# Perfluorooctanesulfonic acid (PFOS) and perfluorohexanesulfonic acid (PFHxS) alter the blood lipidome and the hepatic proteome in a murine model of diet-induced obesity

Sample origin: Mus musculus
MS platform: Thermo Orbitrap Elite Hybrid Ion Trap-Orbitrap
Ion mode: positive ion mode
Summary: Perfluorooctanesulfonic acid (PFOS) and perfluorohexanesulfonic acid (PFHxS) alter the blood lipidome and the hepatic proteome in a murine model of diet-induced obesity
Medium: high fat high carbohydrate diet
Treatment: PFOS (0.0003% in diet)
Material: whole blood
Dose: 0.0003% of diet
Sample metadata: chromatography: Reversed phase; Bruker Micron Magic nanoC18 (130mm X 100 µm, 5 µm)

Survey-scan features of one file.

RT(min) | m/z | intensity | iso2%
41.61 | 375.077 | 3.5e3 | -
41.61 | 565.052 | 3.5e3 | 30
41.61 | 998.287 | 3.3e3 | -
41.61 | 522.117 | 3.3e3 | -
41.61 | 776.231 | 3.1e3 | -
41.61 | 555.176 | 3.0e3 | -
41.61 | 777.232 | 2.9e3 | -
41.61 | 507.082 | 2.8e3 | -
41.61 | 834.218 | 2.8e3 | -
41.61 | 397.117 | 2.5e3 | -
41.61 | 1147.326 | 2.4e3 | -
41.61 | 366.373 | 2.3e3 | -
41.61 | 556.172 | 2.2e3 | -
41.61 | 713.090 | 2.1e3 | -
41.61 | 1076.306 | 2.0e3 | -
41.61 | 595.583 | 1.9e3 | -
41.61 | 611.167 | 1.9e3 | -
41.61 | 683.006 | 1.8e3 | -
41.61 | 355.522 | 1.8e3 | -
41.61 | 699.452 | 1.8e3 | -
41.61 | 354.781 | 1.7e3 | -
41.61 | 355.468 | 1.6e3 | -
41.61 | 664.430 | 1.6e3 | -
41.61 | 1295.364 | 1.5e3 | -
41.61 | 981.278 | 1.5e3 | -
41.61 | 354.797 | 1.4e3 | -
41.61 | 355.426 | 1.4e3 | -
41.61 | 402.021 | 1.4e3 | -
41.61 | 581.121 | 1.4e3 | -
41.61 | 355.518 | 1.3e3 | -
41.61 | 414.064 | 1.3e3 | -
41.61 | 669.155 | 1.3e3 | -
41.61 | 656.121 | 1.3e3 | -
41.61 | 1338.343 | 1.3e3 | -
41.61 | 354.620 | 1.3e3 | -
41.61 | 536.164 | 1.3e3 | -
41.61 | 354.598 | 1.2e3 | -
41.61 | 721.464 | 1.2e3 | -
41.61 | 677.438 | 1.2e3 | -
41.61 | 713.109 | 1.2e3 | -
